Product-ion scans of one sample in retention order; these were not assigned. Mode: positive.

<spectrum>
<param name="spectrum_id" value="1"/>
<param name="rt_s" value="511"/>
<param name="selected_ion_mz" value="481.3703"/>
<peak_mz>478.3422 478.4140 479.3578 479.4170 481.3681</peak_mz>
<I>5 20 55 17 100</I>
</spectrum>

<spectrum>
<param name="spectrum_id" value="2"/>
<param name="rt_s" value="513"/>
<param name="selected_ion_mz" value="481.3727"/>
<peak_mz>109.1047 187.1523 478.3550 478.4137 479.3589 479.4131 481.3714</peak_mz>
<I>5 4 11 18 56 21 100</I>
</spectrum>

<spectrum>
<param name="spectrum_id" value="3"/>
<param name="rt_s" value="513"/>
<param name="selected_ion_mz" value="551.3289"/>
<peak_mz>399.3136 449.2507 451.2754 452.2792 477.2547 478.2611 495.2668 496.2769 548.3749 549.3856 549.4661 551.3290</peak_mz>
<I>3 12 8 5 7 3 14 5 6 69 4 100</I>
</spectrum>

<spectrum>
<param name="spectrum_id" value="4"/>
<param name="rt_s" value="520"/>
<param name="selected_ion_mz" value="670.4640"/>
<peak_mz>667.4115 667.5074 667.9282 668.0946 668.4796 668.9596 670.4658</peak_mz>
<I>3 8 2 1 6 2 100</I>
</spectrum>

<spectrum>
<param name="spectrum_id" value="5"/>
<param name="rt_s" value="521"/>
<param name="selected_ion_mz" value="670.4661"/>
<peak_mz>652.4166 667.4531 667.5183 667.9528 668.3963 668.4645 668.5181 670.4673</peak_mz>
<I>1 3 3 1 2 3 4 100</I>
</spectrum>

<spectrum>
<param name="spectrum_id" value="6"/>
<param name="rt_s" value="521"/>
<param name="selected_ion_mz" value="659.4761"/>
<peak_mz>117.0940 175.1371 184.0761 233.1785 305.1644 313.2057 389.2555 429.2926 447.2964 448.3023 505.3491 517.3325 545.3679 563.3676 656.3846 656.4630 657.3823 657.4999</peak_mz>
<I>21 13 14 13 27 9 22 7 10 7 11 8 10 9 7 20 9 100</I>
</spectrum>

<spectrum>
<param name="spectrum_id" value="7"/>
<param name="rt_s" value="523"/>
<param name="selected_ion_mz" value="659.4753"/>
<peak_mz>117.0928 157.1263 175.1360 184.0815 233.1802 305.1603 313.2053 331.2153 389.2509 447.2991 505.3470 506.3449 517.3264 563.3854 621.4254 656.3994 656.4844 657.5006</peak_mz>
<I>28 7 13 12 8 22 15 10 15 23 13 10 9 11 10 9 23 100</I>
</spectrum>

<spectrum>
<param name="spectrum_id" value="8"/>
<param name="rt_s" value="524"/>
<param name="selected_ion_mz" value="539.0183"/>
<peak_mz>109.1028 283.2709 536.4033 537.3852 539.0173</peak_mz>
<I>5 5 12 100 30</I>
</spectrum>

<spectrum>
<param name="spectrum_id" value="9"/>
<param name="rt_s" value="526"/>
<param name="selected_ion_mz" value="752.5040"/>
<peak_mz>95.0880 133.0952 184.0769 185.0792 337.1065 459.3359 749.4485 749.5296 749.9956 750.4875 750.5355 752.5007</peak_mz>
<I>1 1 2 1 1 1 1 3 1 1 3 100</I>
</spectrum>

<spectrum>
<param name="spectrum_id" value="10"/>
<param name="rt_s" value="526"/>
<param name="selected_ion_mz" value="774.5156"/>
<peak_mz>184.0752 337.1107 338.1131 459.3301 460.3362 753.5221 771.5072 771.5665 772.5483 772.6227 774.5160</peak_mz>
<I>11 21 6 69 25 3 7 11 8 5 100</I>
</spectrum>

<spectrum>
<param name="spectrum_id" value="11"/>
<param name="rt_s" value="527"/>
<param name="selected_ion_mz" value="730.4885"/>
<peak_mz>89.0619 102.0709 184.0777 337.1081 459.3382 727.4756 727.5020 727.9799 728.5012 730.4878</peak_mz>
<I>1 1 1 1 1 2 2 1 1 100</I>
</spectrum>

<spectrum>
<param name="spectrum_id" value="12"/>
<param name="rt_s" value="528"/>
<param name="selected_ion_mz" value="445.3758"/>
<peak_mz>107.0889 109.1040 121.1040 135.1185 149.1353 189.1678 190.1693 287.2417 288.2469 442.3834 443.3456 443.3858</peak_mz>
<I>6 7 4 8 5 5 5 4 5 100 5 31</I>
</spectrum>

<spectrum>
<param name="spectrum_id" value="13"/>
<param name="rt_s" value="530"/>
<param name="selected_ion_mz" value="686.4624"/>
<peak_mz>133.0898 213.1171 401.2285 427.3750 682.9724 683.4689 684.4578 686.4608</peak_mz>
<I>1 1 1 1 1 1 1 100</I>
</spectrum>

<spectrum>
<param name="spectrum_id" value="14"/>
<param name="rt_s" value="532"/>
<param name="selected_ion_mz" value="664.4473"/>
<peak_mz>121.0139 139.0784 163.0817 184.0770 211.0984 220.1440 337.1074 341.1870 421.2532 645.4789 661.4731 661.9664 662.4786 664.4479</peak_mz>
<I>1 1 1 1 1 1 1 1 1 1 7 1 4 100</I>
</spectrum>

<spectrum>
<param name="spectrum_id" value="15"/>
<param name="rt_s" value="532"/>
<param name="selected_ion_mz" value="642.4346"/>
<peak_mz>133.0894 317.1789 639.4523 640.4556 642.4338</peak_mz>
<I>1 3 1 2 100</I>
</spectrum>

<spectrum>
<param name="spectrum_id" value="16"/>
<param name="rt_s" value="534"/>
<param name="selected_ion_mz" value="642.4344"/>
<peak_mz>87.0462 117.0394 121.1015 133.0832 135.0498 144.0816 285.2288 315.1634 317.1787 318.1865 351.3229 545.3258 639.4614 639.5315 639.9391 640.4721 642.4340</peak_mz>
<I>1 2 1 1 1 1 1 1 10 2 1 1 5 1 1 4 100</I>
</spectrum>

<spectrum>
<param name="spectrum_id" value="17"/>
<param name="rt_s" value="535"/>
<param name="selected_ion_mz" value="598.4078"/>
<peak_mz>149.1359 579.5723 595.3674 595.4206 595.4485 596.4238 598.4072</peak_mz>
<I>1 1 1 1 1 1 100</I>
</spectrum>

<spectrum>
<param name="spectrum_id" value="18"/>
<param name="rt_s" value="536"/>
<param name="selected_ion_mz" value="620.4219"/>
<peak_mz>269.9408 287.9514 289.9475 331.9604 351.9679 353.9620 393.9772 395.9739 413.9839 415.9788 455.9958 457.9916 476.0003 477.9963 540.0141 541.0172 558.0272 620.4215</peak_mz>
<I>5 4 6 14 8 5 25 6 12 12 19 6 24 39 100 9 35 32</I>
</spectrum>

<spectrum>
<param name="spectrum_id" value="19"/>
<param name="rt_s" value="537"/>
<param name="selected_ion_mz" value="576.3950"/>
<peak_mz>249.1517 449.3276 573.3878 574.4061 576.3936</peak_mz>
<I>1 1 1 1 100</I>
</spectrum>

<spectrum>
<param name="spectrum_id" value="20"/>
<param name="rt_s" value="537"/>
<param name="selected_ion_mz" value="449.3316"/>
<peak_mz>447.3307 449.3319</peak_mz>
<I>100 18</I>
</spectrum>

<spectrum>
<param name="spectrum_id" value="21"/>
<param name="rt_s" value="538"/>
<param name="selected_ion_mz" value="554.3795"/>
<peak_mz>551.3474 551.3996 551.6436 552.3374 552.4046 554.3790</peak_mz>
<I>3 21 2 1 13 100</I>
</spectrum>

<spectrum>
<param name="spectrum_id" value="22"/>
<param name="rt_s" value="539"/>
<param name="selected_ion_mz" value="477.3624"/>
<peak_mz>95.0889 97.0670 121.0403 475.3459 475.4197 477.3609</peak_mz>
<I>1 1 1 3 2 100</I>
</spectrum>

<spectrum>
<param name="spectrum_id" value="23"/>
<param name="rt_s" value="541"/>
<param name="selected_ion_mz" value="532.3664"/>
<peak_mz>223.1479 251.1384 277.1484 488.3706 529.3644 529.4212 532.3682</peak_mz>
<I>2 2 2 2 2 3 100</I>
</spectrum>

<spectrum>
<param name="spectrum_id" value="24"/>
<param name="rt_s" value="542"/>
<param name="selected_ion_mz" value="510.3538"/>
<peak_mz>82.0766 109.1057 256.2682 359.2747 467.3586 468.3683 479.3486 507.3771 508.3802 510.3523</peak_mz>
<I>4 4 11 4 41 6 6 14 4 100</I>
</spectrum>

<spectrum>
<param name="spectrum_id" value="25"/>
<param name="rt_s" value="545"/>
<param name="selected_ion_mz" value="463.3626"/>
<peak_mz>165.0961 461.3497 463.3623</peak_mz>
<I>5 13 100</I>
</spectrum>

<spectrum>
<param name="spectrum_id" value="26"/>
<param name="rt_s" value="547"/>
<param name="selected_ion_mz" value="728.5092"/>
<peak_mz>337.1116 338.1125 401.2328 724.9824 725.4250 725.5110 725.5647 725.8409 726.1761 726.5102 726.5779 728.5084</peak_mz>
<I>6 1 1 1 1 3 2 2 2 2 1 100</I>
</spectrum>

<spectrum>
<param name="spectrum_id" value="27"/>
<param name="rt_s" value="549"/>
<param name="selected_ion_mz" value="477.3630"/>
<peak_mz>95.0872 475.3465 477.3635</peak_mz>
<I>1 7 100</I>
</spectrum>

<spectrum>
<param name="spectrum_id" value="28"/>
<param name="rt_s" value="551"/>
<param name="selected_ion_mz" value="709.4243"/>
<peak_mz>365.1408 413.2958 423.2028 519.3743 523.2274 533.3907 579.2871 580.2978 597.2964 651.3488 653.3569 654.3568 706.4893 706.9760 707.1764 707.4070 707.4804 709.4240</peak_mz>
<I>4 2 3 3 2 3 4 2 2 2 8 3 5 6 2 21 42 100</I>
</spectrum>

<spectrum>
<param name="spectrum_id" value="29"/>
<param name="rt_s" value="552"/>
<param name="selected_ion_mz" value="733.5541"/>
<peak_mz>107.0865 184.0792 337.1127 391.2162 519.3691 564.4337 568.5007 569.5039 729.5289 730.0073 730.5164 731.4855 731.9933 733.5546</peak_mz>
<I>2 7 7 2 2 3 4 2 5 11 10 17 3 100</I>
</spectrum>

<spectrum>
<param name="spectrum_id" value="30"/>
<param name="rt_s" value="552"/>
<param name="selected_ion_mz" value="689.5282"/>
<peak_mz>157.0875 171.1042 227.1322 264.2690 265.2757 297.0289 306.2857 315.0380 383.2155 463.3483 532.5115 550.5233 551.5386 668.4876 686.4679 686.5316 687.4942 689.5270</peak_mz>
<I>1 2 1 2 1 5 4 1 2 2 2 3 2 1 1 2 3 100</I>
</spectrum>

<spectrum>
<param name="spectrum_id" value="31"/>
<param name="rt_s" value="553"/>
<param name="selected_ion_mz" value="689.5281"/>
<peak_mz>147.1186 149.1337 171.1050 205.1259 213.1173 264.2725 265.2767 267.1245 306.2845 395.3672 532.5153 533.5133 550.5278 551.5248 686.4722 686.5363 687.4824 689.5264</peak_mz>
<I>2 2 2 2 3 9 1 8 11 2 6 2 8 3 3 2 8 100</I>
</spectrum>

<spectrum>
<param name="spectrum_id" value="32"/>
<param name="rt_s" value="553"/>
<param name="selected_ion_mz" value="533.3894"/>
<peak_mz>147.0444 189.1719 244.8505 249.1147 250.1655 251.1345 381.8094 406.8094 408.7851 453.7874 485.3676 486.3798 530.3985 531.2764 531.3882 533.3897</peak_mz>
<I>10 2 2 5 2 3 3 2 3 3 10 3 2 2 34 100</I>
</spectrum>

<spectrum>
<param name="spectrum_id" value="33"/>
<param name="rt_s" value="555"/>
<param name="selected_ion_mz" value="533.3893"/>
<peak_mz>117.9616 147.0420 195.1149 249.1139 318.7978 363.7914 381.8046 408.7888 426.8068 487.4663 531.3910 533.3888</peak_mz>
<I>1 1 1 2 2 2 1 1 1 1 8 100</I>
</spectrum>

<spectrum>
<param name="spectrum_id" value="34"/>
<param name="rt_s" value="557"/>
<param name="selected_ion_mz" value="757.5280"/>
<peak_mz>184.0752 365.1373 401.2505 411.3672 457.3223 458.3230 533.3910 754.5567 755.5757 757.5280</peak_mz>
<I>1 1 1 1 5 1 1 1 6 100</I>
</spectrum>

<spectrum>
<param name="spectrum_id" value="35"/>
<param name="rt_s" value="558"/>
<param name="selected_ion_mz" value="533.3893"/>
<peak_mz>223.1372 249.1131 249.1459 277.1428 279.1630 280.2688 318.7985 363.7935 408.7962 429.3711 453.7962 516.4906 530.4001 531.3961 531.4716 533.3884</peak_mz>
<I>1 1 1 1 1 1 1 1 1 1 1 1 1 9 1 100</I>
</spectrum>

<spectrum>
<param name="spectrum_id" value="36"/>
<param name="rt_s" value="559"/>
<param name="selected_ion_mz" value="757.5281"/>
<peak_mz>117.0943 457.3209 754.5068 754.5624 755.5801 757.5283</peak_mz>
<I>1 4 1 1 5 100</I>
</spectrum>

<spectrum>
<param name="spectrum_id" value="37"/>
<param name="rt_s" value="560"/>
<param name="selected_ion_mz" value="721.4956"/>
<peak_mz>171.1018 184.0781 211.0974 227.1330 409.2760 429.2908 437.2238 438.2217 467.3150 496.8321 511.4005 512.4070 533.3887 534.3923 621.3345 718.5049 719.5156 721.4961</peak_mz>
<I>1 3 5 2 1 1 8 1 1 1 1 1 11 3 1 4 9 100</I>
</spectrum>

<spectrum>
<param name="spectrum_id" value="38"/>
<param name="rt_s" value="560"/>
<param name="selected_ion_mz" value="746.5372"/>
<peak_mz>117.0932 157.1056 175.1362 184.0777 186.1272 233.1788 313.2029 331.2179 389.2610 447.3008 505.3433 563.3826 621.4261 622.4292 679.4682 737.5087 743.5011 744.5253</peak_mz>
<I>67 33 43 35 29 23 22 25 73 100 60 54 56 24 50 31 42 20</I>
</spectrum>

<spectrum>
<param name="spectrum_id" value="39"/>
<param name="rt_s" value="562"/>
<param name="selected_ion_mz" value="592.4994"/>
<peak_mz>121.1035 135.0827 171.1387 195.1026 209.1227 235.1306 317.2181 335.2256 336.2281 338.2743 548.3600 589.4236 589.5622 589.9192 590.4445 592.4974</peak_mz>
<I>1 1 1 2 1 1 1 9 1 1 1 4 1 1 2 100</I>
</spectrum>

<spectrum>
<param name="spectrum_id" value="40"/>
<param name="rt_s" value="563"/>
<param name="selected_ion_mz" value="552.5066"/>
<peak_mz>95.0887 123.1194 147.1203 262.2560 263.2405 268.2690 272.2635 277.2207 280.2675 281.2706 298.2779 509.3231 534.4893 549.4177 550.4250 550.6345</peak_mz>
<I>8 5 5 33 24 7 4 7 100 20 19 8 6 8 5 36</I>
</spectrum>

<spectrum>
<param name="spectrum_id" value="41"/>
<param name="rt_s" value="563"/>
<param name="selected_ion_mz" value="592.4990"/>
<peak_mz>163.0771 171.1417 181.1235 195.1040 196.1038 215.0581 221.1175 263.1681 307.1902 329.2475 335.2234 336.2307 429.3764 533.3834 589.4227 589.9208 590.4284 592.4951</peak_mz>
<I>2 2 2 16 2 2 3 3 5 2 43 6 2 2 13 2 9 100</I>
</spectrum>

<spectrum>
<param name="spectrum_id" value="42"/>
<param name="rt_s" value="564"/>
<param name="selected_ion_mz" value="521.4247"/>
<peak_mz>263.1595 280.2704 481.2869 518.3929 519.4025</peak_mz>
<I>21 21 21 38 100</I>
</spectrum>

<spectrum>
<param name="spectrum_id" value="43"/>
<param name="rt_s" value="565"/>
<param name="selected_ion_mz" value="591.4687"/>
<peak_mz>109.1019 123.1209 147.1180 171.1405 195.1010 233.1215 260.2537 263.1665 307.1544 307.1926 329.2578 335.2245 336.2255 341.2180 588.4216 589.4272 589.9006 591.4648</peak_mz>
<I>6 4 8 4 13 7 4 10 7 12 5 42 12 5 8 41 4 100</I>
</spectrum>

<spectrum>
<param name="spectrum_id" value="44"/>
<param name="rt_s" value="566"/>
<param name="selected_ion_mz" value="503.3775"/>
<peak_mz>219.1023 220.1059 501.3852 503.3769</peak_mz>
<I>74 9 7 100</I>
</spectrum>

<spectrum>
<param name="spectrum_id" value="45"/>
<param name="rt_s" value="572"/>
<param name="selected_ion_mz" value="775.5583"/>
<peak_mz>117.0922 175.1353 184.0746 186.1263 233.1776 313.2048 331.2169 389.2577 447.2991 505.3408 506.3472 563.3795 564.3926 621.4261 679.4663 737.5151 772.5273 773.5555</peak_mz>
<I>79 79 36 41 40 30 35 92 100 91 29 55 33 65 63 60 31 34</I>
</spectrum>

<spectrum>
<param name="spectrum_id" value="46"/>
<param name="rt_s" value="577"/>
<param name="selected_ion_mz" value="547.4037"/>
<peak_mz>121.1034 249.1524 261.1103 261.1538 264.2715 265.1451 266.1454 275.1286 291.1602 312.2919 531.4052 544.4481 545.3933 545.8935 547.4008</peak_mz>
<I>4 3 3 6 3 49 4 4 3 5 3 4 19 4 100</I>
</spectrum>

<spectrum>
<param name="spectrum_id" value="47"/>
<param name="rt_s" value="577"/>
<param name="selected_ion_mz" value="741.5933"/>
<peak_mz>738.5560 739.5685 741.5944</peak_mz>
<I>69 54 100</I>
</spectrum>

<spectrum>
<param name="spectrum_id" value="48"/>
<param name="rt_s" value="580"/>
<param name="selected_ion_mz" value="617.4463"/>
<peak_mz>331.1546 331.9596 333.1721 334.1752 349.9707 351.9640 373.9679 393.9753 413.9790 415.9816 455.9922 476.0001 477.9945 540.0124 558.0237 615.4321 615.9326 617.4463</peak_mz>
<I>12 7 51 11 5 5 5 18 10 13 16 16 30 79 23 29 8 100</I>
</spectrum>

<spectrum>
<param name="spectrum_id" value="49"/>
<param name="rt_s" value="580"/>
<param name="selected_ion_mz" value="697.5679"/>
<peak_mz>171.1021 190.9045 331.1928 411.3759 415.2115 416.2174 417.2283 509.4015 553.5366 694.4856 694.5276 695.5414 697.5685</peak_mz>
<I>2 2 2 1 3 1 6 2 3 9 6 20 100</I>
</spectrum>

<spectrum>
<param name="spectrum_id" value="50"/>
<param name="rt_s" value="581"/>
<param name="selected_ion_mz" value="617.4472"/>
<peak_mz>289.9486 290.9297 331.1562 331.9572 333.1721 351.9653 393.9734 413.9822 415.9771 455.9913 457.9923 475.9990 477.9955 540.0125 558.0242 615.4338 615.9327 617.4464</peak_mz>
<I>3 2 4 4 11 3 10 7 6 6 2 8 16 38 10 11 2 100</I>
</spectrum>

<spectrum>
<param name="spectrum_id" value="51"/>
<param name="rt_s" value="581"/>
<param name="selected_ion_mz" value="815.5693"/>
<peak_mz>184.0751 260.2430 261.2256 278.2516 279.2351 296.2642 356.3528 440.3946 598.5594 616.5842 634.5861 635.5898 636.6034 652.5947 653.5992 812.5970 813.6059 815.5683</peak_mz>
<I>1 2 3 4 1 1 1 1 1 1 13 6 1 8 4 1 3 100</I>
</spectrum>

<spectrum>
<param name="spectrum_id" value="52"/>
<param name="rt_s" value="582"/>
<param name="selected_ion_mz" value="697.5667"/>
<peak_mz>107.0871 314.1982 401.2336 412.3710 415.2095 416.2174 417.2337 443.2722 553.5497 694.4839 694.5350 695.5524 697.5676</peak_mz>
<I>1 1 2 1 5 1 3 1 3 5 4 22 100</I>
</spectrum>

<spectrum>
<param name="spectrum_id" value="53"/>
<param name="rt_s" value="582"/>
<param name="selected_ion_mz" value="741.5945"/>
<peak_mz>133.1041 184.0779 262.2563 397.3578 401.2421 411.3689 485.2873 487.3114 576.5043 577.5071 738.5583 738.6514 739.4458 739.5767 741.5952</peak_mz>
<I>2 5 2 2 2 2 1 1 13 4 5 2 1 21 100</I>
</spectrum>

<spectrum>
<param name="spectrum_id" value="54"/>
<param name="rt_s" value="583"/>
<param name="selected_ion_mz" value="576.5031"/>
<peak_mz>95.0885 109.0647 119.0869 121.1050 151.1137 195.1003 199.1593 233.1577 291.1643 293.1435 293.1771 395.3746 477.3796 556.4749 573.4180 573.5154 574.4172 576.5026</peak_mz>
<I>2 1 1 1 1 1 1 3 2 1 7 2 1 1 4 1 3 100</I>
</spectrum>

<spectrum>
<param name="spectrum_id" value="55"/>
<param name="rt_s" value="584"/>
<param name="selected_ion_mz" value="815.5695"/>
<peak_mz>260.2380 261.2242 278.2511 296.2632 356.3529 634.5854 635.5891 636.5880 652.5908 653.6003 813.6091 815.5686</peak_mz>
<I>1 1 2 1 1 5 2 1 4 2 1 100</I>
</spectrum>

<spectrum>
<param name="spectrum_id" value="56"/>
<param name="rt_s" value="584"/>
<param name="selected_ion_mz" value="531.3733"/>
<peak_mz>151.0383 264.2709 280.2664 282.2849 316.8050 363.7908 375.2903 376.2960 377.3098 381.8091 417.3040 418.3066 426.8016 510.4951 511.4977 529.3936 529.4492 531.3735</peak_mz>
<I>2 3 1 3 1 2 13 3 1 1 6 2 1 2 1 2 1 100</I>
</spectrum>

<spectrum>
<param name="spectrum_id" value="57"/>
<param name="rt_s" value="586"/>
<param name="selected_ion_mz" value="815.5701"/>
<peak_mz>561.4192 813.6127 815.5685</peak_mz>
<I>1 1 100</I>
</spectrum>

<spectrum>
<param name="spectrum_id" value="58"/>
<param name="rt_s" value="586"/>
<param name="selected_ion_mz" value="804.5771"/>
<peak_mz>115.0780 117.0926 157.1045 175.1355 186.1275 233.1774 313.2015 331.2138 389.2568 447.2978 505.3419 563.3845 621.4262 679.4661 737.5094 795.5529 801.0471 801.5511</peak_mz>
<I>34 80 33 74 37 31 41 41 88 100 84 86 79 53 64 39 32 50</I>
</spectrum>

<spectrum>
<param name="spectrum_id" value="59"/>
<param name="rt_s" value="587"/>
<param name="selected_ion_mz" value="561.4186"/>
<peak_mz>123.0397 133.1008 249.1135 262.2554 263.2436 275.1260 275.1658 276.1324 276.1693 279.1584 280.2668 298.2801 324.2946 544.5255 558.3942 558.4499 559.4172 561.4199</peak_mz>
<I>1 1 2 1 1 2 1 1 1 2 4 2 1 1 1 1 4 100</I>
</spectrum>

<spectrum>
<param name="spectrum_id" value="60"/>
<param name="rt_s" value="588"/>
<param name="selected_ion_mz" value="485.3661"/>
<peak_mz>201.0916 202.0947 485.3645</peak_mz>
<I>80 12 100</I>
</spectrum>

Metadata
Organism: Homo sapiens
Instrument: maXis
Study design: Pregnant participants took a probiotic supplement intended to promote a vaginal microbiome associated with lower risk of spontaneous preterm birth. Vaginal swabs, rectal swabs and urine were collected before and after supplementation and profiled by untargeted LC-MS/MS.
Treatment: before probiotic supplement
Clinical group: pregnant
Method: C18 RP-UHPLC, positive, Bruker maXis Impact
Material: rectal swab
Study: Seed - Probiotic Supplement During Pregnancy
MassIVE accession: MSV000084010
